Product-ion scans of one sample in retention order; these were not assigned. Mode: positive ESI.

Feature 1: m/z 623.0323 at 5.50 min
m/z | intensité
287.9453 | 46
289.9407 | 86
290.9270 | 48
291.9378 | 47
331.9541 | 142
333.9486 | 44
351.9567 | 90
352.9475 | 47
373.9624 | 74
393.9701 | 241
395.9664 | 52
413.9717 | 181
415.9714 | 148
455.9872 | 223
457.9883 | 81
475.9927 | 278
477.9904 | 464
478.9868 | 55
540.0052 | 999
541.0084 | 118
558.0184 | 341
623.0320 | 895

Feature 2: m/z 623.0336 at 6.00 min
m/z | intensité
165.0910 | 109
269.9382 | 58
287.9474 | 59
289.9449 | 83
329.9586 | 59
331.9527 | 161
333.9482 | 47
351.9619 | 92
353.9572 | 47
373.9634 | 56
393.9679 | 252
411.9799 | 47
413.9781 | 175
415.9724 | 164
455.9858 | 207
457.9840 | 87
475.9966 | 236
477.9886 | 401
540.0046 | 963
541.0087 | 103
558.0171 | 302
623.0311 | 999

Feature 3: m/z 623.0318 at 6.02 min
m/z | intensité
165.0907 | 60
289.9451 | 78
329.9592 | 51
331.9542 | 124
351.9621 | 108
353.9549 | 53
373.9646 | 54
393.9695 | 241
411.9784 | 43
413.9390 | 51
413.9816 | 133
415.9737 | 141
455.9868 | 185
457.9862 | 71
475.9949 | 188
477.9897 | 321
478.9858 | 50
540.0049 | 999
541.0065 | 132
558.0163 | 267
559.0174 | 41
623.0327 | 920

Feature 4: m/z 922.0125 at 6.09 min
m/z | intensité
282.9142 | 31
301.1227 | 30
361.2438 | 27
405.2021 | 27
437.1901 | 28
565.9185 | 28
602.8381 | 29
922.0112 | 999

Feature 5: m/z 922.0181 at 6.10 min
m/z | intensité
104.0987 | 31
184.0708 | 31
275.0728 | 25
301.1757 | 30
324.8725 | 25
330.9368 | 26
337.2210 | 36
445.1087 | 29
486.1992 | 36
505.2345 | 25
628.4610 | 24
632.2993 | 24
714.2441 | 25
762.8898 | 24
789.9969 | 45
922.0085 | 999

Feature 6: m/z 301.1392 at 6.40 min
m/z | intensité
147.0343 | 92
157.1055 | 80
160.9852 | 99
167.0571 | 87
204.1458 | 76
215.0153 | 111
245.0791 | 120
253.0635 | 102
266.9951 | 181
267.9973 | 78
271.0309 | 81
271.0876 | 279
272.0902 | 81
281.0509 | 125
283.0302 | 111
284.0229 | 167
285.0072 | 102
289.0984 | 76
297.0638 | 88
298.0621 | 102
299.0610 | 460
301.1378 | 999

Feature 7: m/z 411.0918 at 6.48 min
m/z | intensité
105.0717 | 62
133.1000 | 92
147.0760 | 71
159.0952 | 43
161.1303 | 53
169.1106 | 58
184.1165 | 42
185.0861 | 45
185.1235 | 65
213.1659 | 68
225.0720 | 64
226.0341 | 130
227.0333 | 59
228.0503 | 43
229.0220 | 96
256.2306 | 44
297.0692 | 42
301.0586 | 110
314.2457 | 43
337.2062 | 70
409.3141 | 89
411.0934 | 999

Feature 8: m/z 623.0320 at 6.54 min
m/z | intensité
165.0903 | 59
289.9432 | 74
290.9288 | 44
331.9490 | 123
333.9510 | 45
351.9602 | 106
352.9420 | 48
353.9567 | 68
373.9578 | 61
393.9679 | 207
395.9667 | 52
413.9753 | 141
415.9695 | 133
455.9871 | 201
457.9931 | 61
475.9938 | 251
477.9905 | 354
478.9729 | 46
540.0057 | 999
540.9973 | 94
558.0171 | 353
623.0339 | 785

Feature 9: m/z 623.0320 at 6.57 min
m/z | intensité
267.9416 | 42
269.9343 | 41
289.9420 | 60
290.9276 | 52
311.9460 | 57
329.9567 | 47
331.9523 | 97
351.9573 | 91
393.9690 | 253
395.9643 | 54
413.9771 | 148
415.9698 | 127
455.9869 | 225
457.9810 | 57
475.9918 | 195
477.9874 | 372
478.9838 | 44
540.0046 | 999
541.0006 | 94
558.0165 | 363
559.0239 | 46
623.0314 | 854

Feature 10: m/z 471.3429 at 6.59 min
m/z | intensité
123.1141 | 25
160.0754 | 25
218.1846 | 25
311.2581 | 23
316.8765 | 23
365.2718 | 25
471.3437 | 999

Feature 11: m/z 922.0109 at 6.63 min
m/z | intensité
226.9461 | 34
301.0915 | 76
301.1371 | 487
301.2135 | 34
302.1495 | 77
303.1187 | 36
352.8553 | 32
370.8642 | 35
789.9739 | 46
922.0078 | 999

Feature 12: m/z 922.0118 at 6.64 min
m/z | intensité
266.9193 | 30
301.1376 | 315
302.1464 | 142
412.8283 | 35
565.9495 | 41
643.9768 | 34
922.0162 | 999

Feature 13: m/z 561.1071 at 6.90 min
m/z | intensité
109.0948 | 58
122.0310 | 57
123.1074 | 51
133.0966 | 51
135.0971 | 61
158.9669 | 61
173.0885 | 74
173.1346 | 75
176.9207 | 57
253.1880 | 60
254.2045 | 104
255.1783 | 90
255.2145 | 169
257.2291 | 55
285.2555 | 61
301.0594 | 56
367.3326 | 211
368.3424 | 87
390.8192 | 51
559.2844 | 60
559.3323 | 60
561.1071 | 999

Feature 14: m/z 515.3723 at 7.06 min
m/z | intensité
105.0757 | 74
126.0204 | 85
133.0998 | 54
134.9890 | 76
182.9100 | 52
198.0706 | 52
208.0606 | 71
210.1339 | 67
221.0893 | 102
227.1354 | 70
256.2039 | 55
337.2612 | 80
371.0016 | 55
433.2198 | 54
462.2696 | 176
515.3671 | 999

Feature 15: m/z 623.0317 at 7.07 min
m/z | intensité
125.9897 | 53
245.9365 | 52
269.9303 | 55
287.9455 | 64
289.9409 | 68
331.9545 | 167
333.9507 | 51
351.9559 | 111
353.9618 | 66
393.9720 | 237
413.9791 | 157
415.9712 | 126
455.9841 | 211
457.9768 | 60
475.9937 | 240
477.9870 | 407
478.9943 | 67
540.0037 | 999
541.0109 | 168
558.0195 | 307
559.0203 | 51
623.0309 | 898

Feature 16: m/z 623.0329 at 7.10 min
m/z | intensité
289.9434 | 62
290.9283 | 62
291.9379 | 53
311.9469 | 64
331.9531 | 98
351.9537 | 74
352.9460 | 49
353.9613 | 60
393.9666 | 239
395.9721 | 47
413.9764 | 192
415.9728 | 144
455.9886 | 203
457.9731 | 61
475.9908 | 235
477.9847 | 379
539.9008 | 48
540.0041 | 924
541.0038 | 115
558.0114 | 299
559.0200 | 55
623.0292 | 999

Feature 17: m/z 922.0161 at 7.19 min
m/z | intensité
213.1298 | 35
245.0504 | 33
264.2451 | 40
280.1523 | 34
301.1383 | 138
302.1470 | 75
305.1692 | 33
342.9977 | 39
593.3453 | 35
593.4427 | 34
789.9856 | 58
922.0184 | 999

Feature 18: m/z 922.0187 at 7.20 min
m/z | intensité
105.0605 | 47
177.0050 | 53
184.0769 | 55
301.1416 | 176
343.1178 | 42
373.2265 | 38
410.3346 | 36
546.9409 | 41
603.1227 | 34
647.4865 | 38
666.3510 | 35
677.9737 | 44
808.5843 | 43
922.0140 | 999

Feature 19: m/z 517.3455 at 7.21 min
m/z | intensité
107.0846 | 44
126.0203 | 55
128.0124 | 36
151.1207 | 35
159.1179 | 44
177.1280 | 48
185.1247 | 42
199.1307 | 41
211.1445 | 33
216.9210 | 40
217.0678 | 44
219.0156 | 32
227.1708 | 78
254.2202 | 39
287.1577 | 31
311.2104 | 36
319.2401 | 52
337.1891 | 46
337.2593 | 110
463.2728 | 35
515.2727 | 40
517.3462 | 999

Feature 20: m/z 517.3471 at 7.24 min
m/z | intensité
126.0207 | 140
151.1148 | 60
199.1533 | 69
208.0633 | 101
208.9906 | 51
209.1148 | 77
210.1264 | 66
227.1432 | 132
227.1717 | 132
235.1745 | 58
242.9412 | 60
253.0017 | 55
294.2230 | 52
301.1338 | 94
309.2615 | 79
319.2385 | 64
337.2411 | 82
337.2769 | 54
352.1197 | 90
462.2625 | 69
463.2642 | 115
517.3538 | 999

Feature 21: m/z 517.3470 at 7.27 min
m/z | intensité
126.0188 | 55
145.0763 | 38
147.1242 | 70
170.1048 | 42
199.1496 | 44
201.8698 | 43
208.0660 | 61
209.1266 | 86
227.1444 | 101
228.1838 | 40
231.1850 | 45
301.1291 | 43
309.2549 | 44
319.2381 | 112
337.2549 | 119
338.2488 | 66
462.2668 | 88
515.3346 | 80
515.3788 | 56
517.3492 | 999

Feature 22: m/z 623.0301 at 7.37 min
m/z | intensité
290.9241 | 65
329.9594 | 58
331.9547 | 142
351.9522 | 66
353.9538 | 59
393.9720 | 248
413.9713 | 111
415.9734 | 106
451.2063 | 67
455.9879 | 171
457.9806 | 62
475.9968 | 232
477.9857 | 389
521.2529 | 68
538.2596 | 197
539.2578 | 65
540.0059 | 999
541.0098 | 128
558.0184 | 308
565.2463 | 178
566.2523 | 84
623.0311 | 924

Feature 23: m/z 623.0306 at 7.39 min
m/z | intensité
269.9314 | 67
289.9436 | 90
331.9514 | 133
333.9500 | 68
351.9555 | 128
373.9628 | 64
393.9685 | 218
395.9632 | 55
413.9732 | 171
415.9738 | 158
455.9892 | 248
457.9828 | 103
475.9949 | 294
477.9897 | 387
478.9971 | 59
538.2567 | 96
539.8881 | 62
540.0063 | 999
541.0060 | 112
558.0137 | 364
559.0114 | 60
623.0303 | 906

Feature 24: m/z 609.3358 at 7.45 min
m/z | intensité
162.0544 | 40
200.9525 | 87
332.2037 | 47
503.2534 | 54
505.2286 | 40
522.2225 | 43
530.9986 | 43
531.1956 | 59
531.2480 | 87
532.2424 | 82
549.2258 | 44
550.2369 | 50
551.1962 | 42
559.2406 | 102
560.1926 | 41
560.2338 | 87
577.2549 | 54
591.2239 | 72
591.2565 | 164
592.2400 | 87
607.3438 | 51
609.3377 | 999

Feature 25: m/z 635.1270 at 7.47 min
m/z | intensité
142.9414 | 15
184.0735 | 27
223.0679 | 16
225.0459 | 15
226.9508 | 37
266.1060 | 15
286.0153 | 25
295.0995 | 15
301.0501 | 20
311.2874 | 26
355.0674 | 16
356.0623 | 18
399.0597 | 15
432.9615 | 15
437.2528 | 15
617.0955 | 25
633.1598 | 19
633.3250 | 16
635.1299 | 999

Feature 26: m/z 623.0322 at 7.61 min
m/z | intensité
168.0015 | 66
245.9319 | 53
287.9406 | 53
289.9419 | 111
331.9488 | 148
333.9478 | 63
351.9534 | 138
373.9630 | 52
393.9702 | 282
395.9619 | 68
413.9715 | 157
415.9735 | 122
455.9881 | 252
457.9749 | 64
475.9940 | 265
477.9869 | 539
494.0101 | 52
539.8792 | 51
540.0075 | 999
541.0137 | 125
558.0144 | 407
623.0317 | 851

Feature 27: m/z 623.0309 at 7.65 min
m/z | intensité
269.9354 | 57
287.9407 | 61
289.9403 | 84
292.9126 | 46
311.9460 | 45
331.9481 | 88
351.9605 | 53
393.9709 | 218
395.9643 | 55
413.9791 | 162
415.9698 | 123
416.9555 | 61
455.9888 | 151
457.9850 | 72
475.9536 | 87
475.9944 | 126
477.9869 | 429
478.9993 | 49
540.0041 | 999
541.0135 | 122
558.0159 | 275
623.0302 | 948

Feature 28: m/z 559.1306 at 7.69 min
m/z | intensité
149.0258 | 7
204.0687 | 8
205.0670 | 7
223.0681 | 10
224.0709 | 8
225.0425 | 15
226.0674 | 10
227.0191 | 8
229.0155 | 7
241.0480 | 7
269.9919 | 9
286.0141 | 7
287.0069 | 11
300.0594 | 9
300.2817 | 8
301.0544 | 12
356.0675 | 13
357.0513 | 8
357.0728 | 10
359.0649 | 11
557.3926 | 7
559.1304 | 999

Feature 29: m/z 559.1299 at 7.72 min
m/z | intensité
149.0208 | 11
150.0255 | 8
159.0775 | 21
160.0840 | 9
203.0695 | 25
204.0714 | 17
223.0603 | 20
224.0631 | 10
225.0476 | 28
226.0449 | 12
227.0430 | 13
285.0074 | 14
286.0044 | 11
287.0042 | 16
299.0554 | 12
300.0595 | 17
301.0532 | 21
304.0148 | 7
356.0683 | 14
357.0678 | 20
358.0688 | 10
559.1287 | 999

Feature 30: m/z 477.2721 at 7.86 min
m/z | intensité
362.1580 | 82
375.1230 | 87
375.1717 | 167
376.1765 | 147
384.1786 | 91
387.1751 | 81
389.1825 | 107
390.1750 | 108
399.1973 | 276
401.1701 | 199
402.1743 | 119
405.2134 | 74
415.2059 | 320
416.2106 | 73
417.2122 | 92
429.2189 | 78
430.2186 | 196
431.2207 | 110
445.2461 | 999
446.2128 | 130
446.2471 | 337
447.2539 | 158

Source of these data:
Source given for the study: animalia
Mass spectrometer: maXis
Preparation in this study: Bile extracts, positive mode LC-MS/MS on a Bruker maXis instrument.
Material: bile
Method: positive mode LC-MS/MS, maXis
Study: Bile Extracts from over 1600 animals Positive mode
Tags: Bile Acids, Animals, Bile Salts
Repository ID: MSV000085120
